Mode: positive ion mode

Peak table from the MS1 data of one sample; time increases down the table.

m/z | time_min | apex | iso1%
158.973 | 15.42 | 1.3e1 | -
576.549 | 15.42 | 2.8e1 | -
610.631 | 15.42 | 2.6e1 | -
634.630 | 15.42 | 2.1e1 | -
100.963 | 15.43 | 2.1e1 | -
560.534 | 15.43 | 1.9e1 | -
583.610 | 15.43 | 1.6e1 | -
183.968 | 15.43 | 1.3e1 | -
928.246 | 15.43 | 1.0e1 | -
550.534 | 15.44 | 3.4e1 | -
674.679 | 15.44 | 1.4e1 | -
511.519 | 15.44 | 1.4e1 | -
654.585 | 15.44 | 1.3e1 | -
457.348 | 15.44 | 1.1e1 | -
620.602 | 15.45 | 2.2e1 | -
540.544 | 15.45 | 2.0e1 | -
603.563 | 15.45 | 1.5e1 | -
102.089 | 15.45 | 8.1e0 | -
580.579 | 15.46 | 3.0e1 | -
102.130 | 15.46 | 2.2e1 | -
553.562 | 15.46 | 1.7e1 | -
556.591 | 15.46 | 1.4e1 | -
536.528 | 15.47 | 3.5e1 | -
302.896 | 15.47 | 1.4e1 | -
178.993 | 15.47 | 1.0e1 | -
533.501 | 15.47 | 9.1e0 | -
165.996 | 15.48 | 3.5e1 | -
101.510 | 15.48 | 3.3e1 | -
574.538 | 15.48 | 2.8e1 | -
632.607 | 15.48 | 2.3e1 | -
691.696 | 15.48 | 1.3e1 | -
706.682 | 15.48 | 9.1e0 | -
490.447 | 15.48 | 6.1e0 | -
486.515 | 15.48 | 9.1e0 | -
576.559 | 15.49 | 3.3e1 | -
616.586 | 15.49 | 2.2e1 | -
596.625 | 15.49 | 2.0e1 | -
600.563 | 15.49 | 1.8e1 | -
112.090 | 15.49 | 1.1e1 | -
112.115 | 15.49 | 7.3e0 | -
524.522 | 15.50 | 3.2e1 | -
241.891 | 15.50 | 2.0e1 | -
244.892 | 15.50 | 2.0e1 | -
715.187 | 15.50 | 1.9e1 | -
583.599 | 15.50 | 1.4e1 | -
500.518 | 15.50 | 9.1e0 | -
240.890 | 15.50 | 8.1e0 | -
640.583 | 15.50 | 8.1e0 | -
112.382 | 15.50 | 4.1e0 | -
606.613 | 15.51 | 2.7e1 | -
496.499 | 15.51 | 2.2e1 | -
593.569 | 15.51 | 1.8e1 | -
167.988 | 15.51 | 1.5e1 | -
157.087 | 15.51 | 1.5e1 | -
117.964 | 15.51 | 1.2e1 | -
102.509 | 15.51 | 1.1e1 | -
730.728 | 15.51 | 1.0e1 | -
110.022 | 15.52 | 1.9e1 | -
182.195 | 15.52 | 1.6e1 | -
614.553 | 15.52 | 1.5e1 | -
537.516 | 15.52 | 1.4e1 | -
113.517 | 15.52 | 1.4e1 | -
633.624 | 15.52 | 1.4e1 | -
645.606 | 15.52 | 1.2e1 | -
553.549 | 15.52 | 1.2e1 | -
548.526 | 15.53 | 3.0e1 | -
165.992 | 15.53 | 2.8e1 | -
551.550 | 15.53 | 2.6e1 | -
602.583 | 15.53 | 2.5e1 | -
586.540 | 15.53 | 2.7e1 | -
650.655 | 15.53 | 2.2e1 | -
520.499 | 15.53 | 1.9e1 | -
637.652 | 15.53 | 1.8e1 | -
535.502 | 15.53 | 1.6e1 | -
638.643 | 15.54 | 2.3e1 | -
480.449 | 15.54 | 1.2e1 | -
470.481 | 15.54 | 9.1e0 | -
513.523 | 15.54 | 9.1e0 | -
707.510 | 15.54 | 6.1e0 | -
564.554 | 15.55 | 3.5e1 | -
580.578 | 15.55 | 3.4e1 | -
634.637 | 15.55 | 2.5e1 | -
258.906 | 15.55 | 9.1e0 | -
623.646 | 15.56 | 2.0e1 | -
666.696 | 15.56 | 1.7e1 | -
732.768 | 15.56 | 8.1e0 | -
125.975 | 15.57 | 1.0e1 | -
215.130 | 15.57 | 8.1e0 | -
171.152 | 15.57 | 7.1e0 | -
610.635 | 15.58 | 2.6e1 | -
624.650 | 15.58 | 1.7e1 | -
156.992 | 15.58 | 1.6e1 | -
507.261 | 15.58 | 1.2e1 | -
604.585 | 15.59 | 3.5e1 | -
628.589 | 15.59 | 1.6e1 | -
548.533 | 15.59 | 2.6e1 | -
114.017 | 15.59 | 1.8e1 | -
385.357 | 15.59 | 1.6e1 | -
698.655 | 15.59 | 1.0e1 | -
136.024 | 15.59 | 1.0e1 | -
620.623 | 15.60 | 2.7e1 | -
553.562 | 15.60 | 1.8e1 | -
102.510 | 15.60 | 1.0e1 | -
525.548 | 15.60 | 1.0e1 | -
165.998 | 15.61 | 3.3e1 | -
146.983 | 15.61 | 2.8e1 | -
593.591 | 15.61 | 2.6e1 | -
534.502 | 15.61 | 2.4e1 | -
101.013 | 15.61 | 2.4e1 | -
600.554 | 15.61 | 1.9e1 | -
509.496 | 15.61 | 1.2e1 | -
101.507 | 15.62 | 2.9e1 | -
520.491 | 15.62 | 2.1e1 | -
658.625 | 15.62 | 2.0e1 | -
573.504 | 15.62 | 1.3e1 | -
313.920 | 15.62 | 1.1e1 | -
676.678 | 15.63 | 2.3e1 | -
579.571 | 15.63 | 2.2e1 | -
549.523 | 15.63 | 1.8e1 | -
608.616 | 15.64 | 3.5e1 | -
145.958 | 15.64 | 3.1e1 | -
567.566 | 15.64 | 2.5e1 | -
650.663 | 15.64 | 2.5e1 | -
551.537 | 15.64 | 2.1e1 | -
674.667 | 15.64 | 1.9e1 | -
484.488 | 15.64 | 1.6e1 | -
682.651 | 15.64 | 1.4e1 | -
565.564 | 15.64 | 1.9e1 | -
665.682 | 15.64 | 1.5e1 | -
507.278 | 15.64 | 1.3e1 | -
571.499 | 15.64 | 8.1e0 | -
604.591 | 15.65 | 3.1e1 | -
574.529 | 15.65 | 3.0e1 | -
595.604 | 15.65 | 2.3e1 | -
616.579 | 15.65 | 2.2e1 | -
569.600 | 15.65 | 1.5e1 | -
585.527 | 15.65 | 9.3e0 | -
111.686 | 15.65 | 5.1e0 | -
562.542 | 15.66 | 3.1e1 | -
494.469 | 15.66 | 1.7e1 | -
510.502 | 15.67 | 2.6e1 | -
103.956 | 15.67 | 1.7e1 | -
100.962 | 15.67 | 1.4e1 | -
632.618 | 15.68 | 2.7e1 | -
526.533 | 15.68 | 2.3e1 | -
607.604 | 15.68 | 2.1e1 | -
102.134 | 15.68 | 2.1e1 | -
603.570 | 15.68 | 1.8e1 | -
644.610 | 15.68 | 1.6e1 | -
559.498 | 15.68 | 1.1e1 | -
594.598 | 15.69 | 3.4e1 | -
101.010 | 15.69 | 2.5e1 | -
638.667 | 15.69 | 1.8e1 | -
117.956 | 15.69 | 1.1e1 | -
636.647 | 15.69 | 3.4e1 | -
559.144 | 15.69 | 2.2e1 | -
523.508 | 15.69 | 1.8e1 | -
514.531 | 15.69 | 1.3e1 | -
207.017 | 15.69 | 9.1e0 | -
618.606 | 15.70 | 2.9e1 | -
596.611 | 15.70 | 2.4e1 | -
688.682 | 15.70 | 1.7e1 | -
241.888 | 15.70 | 1.4e1 | -
247.883 | 15.70 | 9.1e0 | -
245.888 | 15.71 | 3.3e1 | -
540.559 | 15.71 | 3.3e1 | -
284.914 | 15.71 | 3.1e1 | -
622.622 | 15.71 | 3.0e1 | -
553.557 | 15.71 | 2.1e1 | -
686.666 | 15.71 | 1.4e1 | -
612.647 | 15.71 | 1.4e1 | -
505.464 | 15.71 | 1.1e1 | -
787.507 | 15.71 | 9.1e0 | -
693.726 | 15.71 | 7.1e0 | -
284.918 | 15.72 | 3.1e1 | -
182.193 | 15.72 | 2.3e1 | -
508.492 | 15.72 | 2.0e1 | -
114.014 | 15.72 | 2.0e1 | -
536.520 | 15.73 | 3.9e1 | -
568.590 | 15.73 | 3.0e1 | -
841.529 | 15.73 | 2.8e1 | -
648.635 | 15.73 | 2.2e1 | -
715.205 | 15.73 | 1.6e1 | -
700.691 | 15.73 | 1.5e1 | -
722.711 | 15.73 | 1.1e1 | -
302.904 | 15.73 | 1.0e1 | -
786.518 | 15.73 | 9.1e0 | -
482.488 | 15.74 | 1.7e1 | -
407.345 | 15.74 | 1.5e1 | -
593.588 | 15.75 | 3.2e1 | -
579.575 | 15.75 | 2.3e1 | -
339.351 | 15.75 | 2.2e1 | -
569.578 | 15.75 | 1.4e1 | -
573.513 | 15.75 | 1.3e1 | -
518.468 | 15.75 | 1.2e1 | -
136.022 | 15.75 | 1.1e1 | -
696.627 | 15.75 | 8.1e0 | -
588.549 | 15.75 | 2.9e1 | -
674.655 | 15.75 | 2.0e1 | -
614.548 | 15.75 | 1.7e1 | -
224.997 | 15.75 | 8.2e0 | -
490.454 | 15.75 | 8.1e0 | -
553.568 | 15.76 | 2.5e1 | -
647.636 | 15.76 | 1.2e1 | -
113.968 | 15.76 | 6.1e0 | -
650.647 | 15.77 | 3.3e1 | -
397.222 | 15.77 | 3.0e1 | -
660.643 | 15.77 | 2.8e1 | -
586.551 | 15.77 | 2.3e1 | -
142.991 | 15.77 | 2.3e1 | -
484.483 | 15.77 | 1.9e1 | -
494.477 | 15.77 | 1.4e1 | -
522.507 | 15.78 | 2.9e1 | -
165.993 | 15.78 | 2.2e1 | -
101.010 | 15.78 | 2.0e1 | -
186.984 | 15.79 | 3.7e1 | -
524.522 | 15.79 | 3.2e1 | -
624.645 | 15.79 | 2.4e1 | -
555.581 | 15.79 | 1.8e1 | -
704.705 | 15.79 | 1.4e1 | -
633.616 | 15.80 | 2.2e1 | -
611.641 | 15.80 | 1.5e1 | -
596.597 | 15.80 | 2.7e1 | -
514.526 | 15.80 | 1.1e1 | -
670.646 | 15.80 | 1.0e1 | -
679.708 | 15.80 | 8.1e0 | -
636.657 | 15.81 | 3.5e1 | -
574.530 | 15.81 | 3.3e1 | -
536.527 | 15.81 | 2.8e1 | -
565.555 | 15.81 | 2.0e1 | -
690.685 | 15.81 | 1.4e1 | -
668.630 | 15.81 | 1.1e1 | -
497.490 | 15.81 | 1.0e1 | -
510.496 | 15.82 | 2.7e1 | -
638.678 | 15.82 | 2.4e1 | -
614.570 | 15.82 | 1.9e1 | -
635.639 | 15.82 | 1.7e1 | -
628.578 | 15.82 | 1.3e1 | -
391.293 | 15.82 | 1.1e1 | -
464.408 | 15.82 | 1.0e1 | -
664.683 | 15.83 | 2.4e1 | -
537.524 | 15.83 | 1.6e1 | -
539.532 | 15.84 | 2.8e1 | -
577.556 | 15.84 | 2.5e1 | -
619.604 | 15.84 | 2.5e1 | -
595.600 | 15.84 | 2.0e1 | -
530.477 | 15.84 | 1.8e1 | -
101.015 | 15.84 | 1.6e1 | -
554.573 | 15.85 | 3.8e1 | -
157.086 | 15.85 | 1.7e1 | -
630.589 | 15.86 | 2.7e1 | -
413.284 | 15.86 | 1.4e1 | -
795.540 | 15.86 | 6.1e0 | -
646.628 | 15.86 | 3.0e1 | -
102.130 | 15.86 | 1.7e1 | -
494.812 | 15.86 | 1.2e1 | -
538.542 | 15.87 | 3.8e1 | -
622.621 | 15.87 | 3.3e1 | 52
618.606 | 15.87 | 2.9e1 | -
520.499 | 15.87 | 2.4e1 | -
696.650 | 15.87 | 1.2e1 | -
596.617 | 15.88 | 2.9e1 | -
101.509 | 15.88 | 1.7e1 | -
600.558 | 15.88 | 1.5e1 | -
532.490 | 15.88 | 1.4e1 | -
158.964 | 15.88 | 5.1e0 | -
650.660 | 15.89 | 3.3e1 | -
581.582 | 15.89 | 2.6e1 | -
247.887 | 15.89 | 1.2e1 | -
244.887 | 15.89 | 1.2e1 | -
343.810 | 15.89 | 4.1e0 | -
662.655 | 15.90 | 3.0e1 | -
618.591 | 15.90 | 2.9e1 | -
560.510 | 15.90 | 2.3e1 | -
672.650 | 15.90 | 1.6e1 | -
523.517 | 15.90 | 1.6e1 | -
633.626 | 15.90 | 1.4e1 | -
124.089 | 15.90 | 6.1e0 | -
182.192 | 15.91 | 1.6e1 | -
542.560 | 15.91 | 1.6e1 | -
695.724 | 15.91 | 8.1e0 | -
406.339 | 15.91 | 3.1e1 | -
539.530 | 15.91 | 2.1e1 | -
687.663 | 15.91 | 1.3e1 | -
590.572 | 15.92 | 3.8e1 | -
674.664 | 15.92 | 1.9e1 | -
125.977 | 15.92 | 8.1e0 | -
100.956 | 15.92 | 7.6e0 | -
582.603 | 15.93 | 3.4e1 | -
673.633 | 15.93 | 1.3e1 | -
664.664 | 15.94 | 2.6e1 | -
645.608 | 15.94 | 1.8e1 | -
609.629 | 15.94 | 1.7e1 | -
115.964 | 15.94 | 1.4e1 | -
149.027 | 15.94 | 1.3e1 | -
100.960 | 15.94 | 8.7e0 | -
236.168 | 15.94 | 6.1e0 | -
536.532 | 15.95 | 2.9e1 | -
656.620 | 15.95 | 1.9e1 | -
518.478 | 15.95 | 1.1e1 | -
399.328 | 15.95 | 1.0e1 | -
738.687 | 15.95 | 9.1e0 | -
156.993 | 15.95 | 7.1e0 | -
140.998 | 15.96 | 3.7e1 | -
593.597 | 15.96 | 2.5e1 | -
101.512 | 15.96 | 1.8e1 | -
506.488 | 15.96 | 1.7e1 | -
110.019 | 15.96 | 1.4e1 | -
533.492 | 15.96 | 1.2e1 | -
105.957 | 15.96 | 9.1e0 | -
102.510 | 15.96 | 8.1e0 | -
618.603 | 15.97 | 3.7e1 | -
494.823 | 15.97 | 1.0e1 | -
588.557 | 15.97 | 3.1e1 | -
245.889 | 15.97 | 3.0e1 | -
548.532 | 15.97 | 2.6e1 | -
508.491 | 15.97 | 1.8e1 | -
631.604 | 15.97 | 1.5e1 | -
136.025 | 15.97 | 1.2e1 | -
622.635 | 15.98 | 3.5e1 | -
660.637 | 15.98 | 2.7e1 | -
512.518 | 15.98 | 2.3e1 | -
551.543 | 15.98 | 2.1e1 | -
563.529 | 15.98 | 1.8e1 | -
687.653 | 15.98 | 1.0e1 | -
223.991 | 15.99 | 2.5e1 | -
413.266 | 15.99 | 1.9e1 | -
541.562 | 15.99 | 1.5e1 | -
165.990 | 15.99 | 1.2e1 | -
486.516 | 15.99 | 1.1e1 | -
730.736 | 15.99 | 7.1e0 | -
540.545 | 16.00 | 3.3e1 | -
638.642 | 16.00 | 2.7e1 | -
553.563 | 16.00 | 2.7e1 | -
141.985 | 16.01 | 3.9e1 | -
146.987 | 16.01 | 3.1e1 | -
650.651 | 16.01 | 2.6e1 | -
186.981 | 16.01 | 2.5e1 | -
664.677 | 16.01 | 2.3e1 | -
607.595 | 16.01 | 2.2e1 | -
506.471 | 16.01 | 1.6e1 | -
228.198 | 16.01 | 1.0e1 | -
612.539 | 16.01 | 9.9e0 | -
185.120 | 16.01 | 5.1e0 | -
676.657 | 16.02 | 2.2e1 | -
610.634 | 16.02 | 2.9e1 | -
715.213 | 16.02 | 2.2e1 | -
601.554 | 16.02 | 1.8e1 | -
681.662 | 16.02 | 1.0e1 | -
102.095 | 16.02 | 9.1e0 | -
596.614 | 16.03 | 3.8e1 | 47
102.127 | 16.03 | 2.9e1 | -
581.592 | 16.03 | 2.5e1 | -
616.581 | 16.03 | 2.4e1 | -
605.584 | 16.03 | 2.2e1 | -
494.454 | 16.04 | 1.3e1 | -
413.274 | 16.05 | 2.3e1 | -
443.339 | 16.05 | 1.2e1 | -
140.962 | 16.05 | 8.3e0 | -
580.596 | 16.06 | 3.7e1 | -
576.556 | 16.06 | 3.4e1 | 54
638.657 | 16.06 | 2.8e1 | -
579.570 | 16.06 | 2.4e1 | -
273.175 | 16.06 | 2.2e1 | -
508.496 | 16.06 | 1.6e1 | -
714.674 | 16.06 | 1.4e1 | -
742.632 | 16.06 | 5.1e0 | -
560.519 | 16.07 | 2.5e1 | -
581.583 | 16.07 | 2.3e1 | -
482.464 | 16.07 | 1.8e1 | -
598.628 | 16.07 | 1.1e1 | -
406.343 | 16.08 | 3.1e1 | -
145.957 | 16.08 | 2.2e1 | -
672.651 | 16.08 | 1.7e1 | -
674.669 | 16.08 | 3.2e1 | -
609.632 | 16.08 | 2.7e1 | -
644.627 | 16.08 | 2.3e1 | -
492.452 | 16.08 | 1.2e1 | -
552.559 | 16.09 | 3.7e1 | -
621.618 | 16.09 | 2.7e1 | -
560.530 | 16.09 | 2.4e1 | -
567.561 | 16.09 | 2.2e1 | -
533.499 | 16.09 | 1.1e1 | -
735.764 | 16.09 | 6.1e0 | -
223.994 | 16.10 | 3.7e1 | -
170.099 | 16.10 | 1.6e1 | -
549.518 | 16.10 | 1.5e1 | -
714.699 | 16.10 | 1.4e1 | -
599.545 | 16.10 | 1.3e1 | -
138.980 | 16.10 | 9.1e0 | -
100.960 | 16.10 | 7.1e0 | -
591.575 | 16.11 | 2.3e1 | -
510.512 | 16.11 | 2.0e1 | -
586.536 | 16.11 | 1.9e1 | -
610.624 | 16.12 | 2.6e1 | -
245.887 | 16.12 | 2.0e1 | -
539.532 | 16.12 | 1.9e1 | -
541.563 | 16.12 | 1.5e1 | -
693.700 | 16.12 | 1.3e1 | -
575.416 | 16.12 | 1.0e1 | -
